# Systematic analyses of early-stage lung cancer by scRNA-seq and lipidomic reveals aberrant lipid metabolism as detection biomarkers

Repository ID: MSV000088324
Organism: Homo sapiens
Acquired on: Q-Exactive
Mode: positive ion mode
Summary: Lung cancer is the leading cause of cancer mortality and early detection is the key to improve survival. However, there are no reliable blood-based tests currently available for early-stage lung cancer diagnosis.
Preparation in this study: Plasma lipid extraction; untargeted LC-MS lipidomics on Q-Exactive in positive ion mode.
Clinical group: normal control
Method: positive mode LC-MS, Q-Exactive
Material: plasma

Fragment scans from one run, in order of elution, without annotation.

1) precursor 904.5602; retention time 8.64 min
peaks:
  904.5471: 7
  184.0738: 100
  125.0004: 11
  86.0972: 20

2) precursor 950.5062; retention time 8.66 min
peaks:
  950.5073: 13
  184.0739: 100
  125.0003: 16
  91.9320: 14
  86.0974: 26

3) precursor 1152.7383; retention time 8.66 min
peaks:
  1152.7384: 15
  260.1732: 11
  259.1698: 100
  219.1755: 13
  219.1022: 63
  203.1073: 22
  184.0737: 9
  163.0395: 41
  91.9318: 4

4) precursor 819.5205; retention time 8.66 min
peaks:
  801.5082: 15
  184.0739: 100
  125.0001: 10
  86.0973: 24

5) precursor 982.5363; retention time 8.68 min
peaks:
  982.5367: 11
  185.0770: 6
  184.0739: 100
  125.0005: 14
  91.9340: 4
  86.0972: 22

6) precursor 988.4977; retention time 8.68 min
peaks:
  988.5016: 16
  184.0740: 100
  125.0002: 13
  91.9290: 10
  86.0973: 23

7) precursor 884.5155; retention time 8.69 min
peaks:
  185.0773: 8
  184.0739: 100
  125.0002: 12
  86.0973: 21

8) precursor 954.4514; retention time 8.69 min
peaks:
  954.4550: 16
  185.0773: 7
  184.0739: 100
  125.0002: 15
  86.0972: 29

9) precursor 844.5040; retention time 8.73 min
peaks:
  844.5078: 13
  184.0739: 100
  125.0002: 11
  86.0973: 25

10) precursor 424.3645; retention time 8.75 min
peaks:
  88.1129: 100

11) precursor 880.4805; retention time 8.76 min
peaks:
  880.4801: 13
  185.0774: 4
  184.0738: 100
  125.0004: 11
  86.0973: 18

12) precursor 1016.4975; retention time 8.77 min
peaks:
  1016.4946: 27
  198.0892: 9
  184.0739: 100
  125.0003: 18
  91.9316: 13
  86.0971: 25

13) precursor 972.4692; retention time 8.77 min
peaks:
  972.4606: 14
  184.0740: 100
  125.0001: 13
  91.9308: 6
  86.0973: 25

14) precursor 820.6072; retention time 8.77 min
peaks:
  185.0772: 6
  184.0738: 100
  125.0004: 14
  86.0972: 18

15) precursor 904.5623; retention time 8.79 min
peaks:
  904.5546: 9
  184.0740: 100
  125.0004: 11
  91.9332: 10
  86.0972: 20

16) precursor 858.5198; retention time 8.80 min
peaks:
  858.5140: 17
  413.2660: 5
  184.0739: 100
  124.9999: 12
  86.0972: 33

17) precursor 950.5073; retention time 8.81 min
peaks:
  950.5089: 12
  198.0898: 6
  185.0772: 7
  184.0739: 100
  125.0003: 12
  91.9288: 8
  86.0972: 26

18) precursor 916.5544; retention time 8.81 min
peaks:
  470.3329: 7
  469.3310: 16
  184.0739: 100
  125.0000: 9
  91.9292: 13
  86.0971: 21

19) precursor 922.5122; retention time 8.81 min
peaks:
  185.0771: 5
  184.0739: 100
  125.0002: 13
  91.9297: 5
  86.0972: 24

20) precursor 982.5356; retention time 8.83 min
peaks:
  982.5379: 11
  185.0771: 5
  184.0739: 100
  125.0003: 14
  86.0973: 23

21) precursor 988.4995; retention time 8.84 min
peaks:
  988.4984: 11
  185.0768: 5
  184.0739: 100
  125.0001: 12
  91.9309: 11
  86.0973: 22

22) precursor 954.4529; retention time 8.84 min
peaks:
  954.4575: 23
  185.0777: 6
  184.0740: 100
  125.0005: 13
  86.0972: 32

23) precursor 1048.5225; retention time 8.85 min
peaks:
  1048.5248: 22
  184.0739: 100
  125.0006: 13
  86.0973: 26

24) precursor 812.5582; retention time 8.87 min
peaks:
  812.5587: 11
  184.0739: 100
  125.0003: 9
  86.0972: 15

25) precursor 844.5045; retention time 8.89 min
peaks:
  844.5099: 13
  184.0739: 100
  125.0004: 12
  91.9300: 13
  86.0972: 23

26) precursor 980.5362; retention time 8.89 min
peaks:
  980.5378: 13
  184.0740: 100
  125.0004: 15
  91.9318: 5
  86.0973: 22

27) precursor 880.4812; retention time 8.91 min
peaks:
  880.4782: 12
  184.0739: 100
  125.0003: 12
  86.0973: 20

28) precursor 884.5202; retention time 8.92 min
peaks:
  185.0772: 7
  184.0739: 100
  125.0004: 14
  91.9316: 4
  86.0972: 24

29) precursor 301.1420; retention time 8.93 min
peaks:
  301.1419: 100
  197.9978: 1
  164.9201: 1
  123.1174: 1
  106.0655: 3
  102.0921: 2
  93.0580: 1
  91.9320: 4
  89.0604: 1
  60.0219: 1

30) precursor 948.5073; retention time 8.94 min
peaks:
  948.5061: 20
  912.5282: 7
  198.0901: 4
  184.0739: 100
  125.0003: 11
  91.9287: 4
  86.0972: 19

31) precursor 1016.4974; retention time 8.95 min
peaks:
  1016.4891: 26
  198.0896: 9
  184.0739: 100
  125.0007: 15
  91.9284: 7
  86.0973: 27

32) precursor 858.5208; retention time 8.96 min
peaks:
  858.5185: 14
  184.0739: 100
  125.0003: 10
  91.9314: 6
  86.0972: 21

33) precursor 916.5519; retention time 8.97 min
peaks:
  470.3310: 9
  469.3302: 23
  185.0776: 6
  184.0739: 100
  125.0003: 11
  91.9315: 12
  86.0973: 20

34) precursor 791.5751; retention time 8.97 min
peaks:
  184.0741: 29
  91.9298: 22
  59.0614: 100

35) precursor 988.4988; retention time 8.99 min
peaks:
  988.4974: 18
  185.0779: 6
  184.0740: 100
  125.0006: 13
  91.9315: 9
  86.0973: 22

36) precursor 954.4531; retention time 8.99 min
peaks:
  954.4534: 18
  184.0739: 100
  125.0004: 15
  86.0973: 27
  71.0737: 4

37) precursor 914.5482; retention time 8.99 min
peaks:
  469.3318: 17
  184.0740: 100
  125.0003: 12
  91.9297: 7
  86.0972: 18

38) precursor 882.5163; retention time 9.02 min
peaks:
  882.5039: 12
  185.0775: 5
  184.0740: 100
  125.0004: 11
  91.9307: 4
  86.0973: 22

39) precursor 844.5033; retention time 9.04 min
peaks:
  844.5043: 12
  184.0740: 100
  125.0004: 10
  86.0972: 20
  60.0817: 4

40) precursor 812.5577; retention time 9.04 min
peaks:
  812.5580: 11
  185.0770: 5
  184.0740: 100
  125.0005: 10
  91.9331: 6
  86.0972: 19

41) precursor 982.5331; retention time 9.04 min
peaks:
  982.5344: 8
  185.0775: 5
  184.0739: 100
  125.0004: 14
  86.0973: 24

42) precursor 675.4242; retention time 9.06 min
peaks:
  675.4238: 100
  184.0739: 3
  141.9227: 2
  91.9309: 11
  75.0477: 3
  59.0613: 5

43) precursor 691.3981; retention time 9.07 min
peaks:
  691.3980: 100
  435.0546: 7
  413.2683: 28
  301.1413: 12
  296.2426: 6
  202.9094: 6
  184.0748: 8
  165.8817: 6
  160.9890: 6
  141.8828: 5
  91.9286: 5
  62.0731: 5
  59.0611: 12
  55.0149: 5

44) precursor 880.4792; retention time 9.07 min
peaks:
  880.4752: 13
  184.0739: 100
  125.0003: 5
  86.0973: 18

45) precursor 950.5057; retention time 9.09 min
peaks:
  950.5095: 14
  198.0896: 9
  185.0772: 7
  184.0740: 100
  125.0004: 13
  91.9326: 11
  86.0973: 25

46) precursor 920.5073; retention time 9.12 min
peaks:
  184.0739: 100
  125.0003: 12
  91.9301: 7
  86.0972: 18

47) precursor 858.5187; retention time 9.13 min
peaks:
  858.5182: 18
  198.0894: 13
  184.0739: 100
  125.0004: 11
  91.9293: 8
  86.0972: 24
  60.0816: 4

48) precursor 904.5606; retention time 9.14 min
peaks:
  904.5615: 14
  184.0740: 100
  125.0004: 12
  91.9309: 7
  86.0973: 20

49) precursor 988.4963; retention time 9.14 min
peaks:
  988.4954: 17
  185.0774: 5
  184.0740: 100
  125.0003: 11
  86.0973: 23

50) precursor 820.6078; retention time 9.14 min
peaks:
  788.5825: 7
  184.0740: 100
  125.0003: 9
  91.9327: 12
  88.1126: 4
  86.0973: 19

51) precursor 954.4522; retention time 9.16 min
peaks:
  954.4474: 22
  185.0772: 6
  184.0740: 100
  125.0005: 15
  91.9291: 6
  86.0973: 32

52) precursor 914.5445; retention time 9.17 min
peaks:
  914.5342: 8
  469.3298: 18
  184.0740: 100
  125.0002: 9
  91.9335: 8
  86.0972: 19

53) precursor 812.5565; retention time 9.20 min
peaks:
  812.5599: 9
  184.0740: 100
  125.0005: 11
  86.0973: 21

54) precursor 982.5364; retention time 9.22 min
peaks:
  982.5379: 11
  946.5528: 4
  185.0771: 4
  184.0739: 100
  125.0005: 15
  86.0972: 22

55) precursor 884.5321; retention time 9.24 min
peaks:
  185.0759: 10
  184.0740: 100
  125.0003: 14
  91.9338: 7
  91.9281: 6
  86.0973: 24

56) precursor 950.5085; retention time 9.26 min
peaks:
  950.4998: 10
  198.0893: 8
  184.0740: 100
  125.0003: 15
  91.9348: 4
  91.9286: 5
  86.0973: 28

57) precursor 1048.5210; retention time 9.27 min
peaks:
  1048.5269: 19
  185.0768: 6
  184.0740: 100
  125.0003: 16
  86.0971: 24

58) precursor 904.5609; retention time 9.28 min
peaks:
  904.5610: 15
  184.0738: 100
  125.0003: 12
  86.0972: 21

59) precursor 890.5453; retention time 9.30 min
peaks:
  890.5458: 12
  184.0739: 100
  125.0003: 11
  86.0972: 20

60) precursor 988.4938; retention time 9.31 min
peaks:
  988.4979: 15
  185.0777: 5
  184.0740: 100
  125.0003: 11
  91.9284: 5
  86.0973: 20

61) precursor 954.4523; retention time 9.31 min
peaks:
  954.4456: 14
  185.0775: 6
  184.0739: 100
  125.0002: 14
  91.9327: 11
  86.0973: 27

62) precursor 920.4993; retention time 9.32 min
peaks:
  185.0767: 7
  184.0739: 100
  124.9999: 10
  86.0973: 15

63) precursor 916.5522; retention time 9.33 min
peaks:
  916.5530: 10
  470.3328: 6
  469.3306: 23
  184.0740: 100
  125.0004: 10
  91.9305: 9
  86.0974: 20

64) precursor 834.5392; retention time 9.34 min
peaks:
  834.5405: 12
  615.4984: 22
  184.0739: 100
  146.9817: 5
  91.9341: 6
  91.9289: 11
  89.0608: 4
  86.0970: 26
  59.0612: 4

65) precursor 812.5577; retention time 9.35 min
peaks:
  812.5583: 11
  184.0738: 100
  125.0003: 9
  86.0972: 16

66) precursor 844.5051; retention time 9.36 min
peaks:
  844.5013: 10
  185.0782: 4
  184.0739: 100
  125.0003: 11
  86.0973: 20

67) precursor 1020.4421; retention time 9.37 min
peaks:
  1020.4420: 25
  259.1703: 9
  198.0894: 8
  184.0739: 100
  125.0002: 19
  91.9309: 18
  86.0973: 35

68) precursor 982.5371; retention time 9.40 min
peaks:
  982.5492: 8
  185.0772: 6
  184.0739: 100
  125.0003: 14
  86.0973: 23

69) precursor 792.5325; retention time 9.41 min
peaks:
  792.5312: 9
  756.5533: 6
  184.0740: 100
  125.0004: 10
  91.9311: 8
  86.0972: 18

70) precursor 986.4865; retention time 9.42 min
peaks:
  986.4903: 15
  185.0774: 5
  184.0740: 100
  125.0003: 15
  86.0973: 22

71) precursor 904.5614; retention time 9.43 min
peaks:
  904.5641: 12
  184.0739: 100
  125.0004: 10
  86.0973: 20

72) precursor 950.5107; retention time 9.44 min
peaks:
  950.5109: 19
  184.0739: 100
  125.0003: 13
  91.9303: 13
  86.0973: 25

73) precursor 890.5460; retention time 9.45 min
peaks:
  890.5483: 13
  184.0739: 100
  125.0003: 11
  86.0973: 19

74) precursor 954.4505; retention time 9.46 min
peaks:
  954.4574: 18
  185.0773: 8
  184.0740: 100
  125.0002: 10
  91.9331: 9
  86.0973: 27
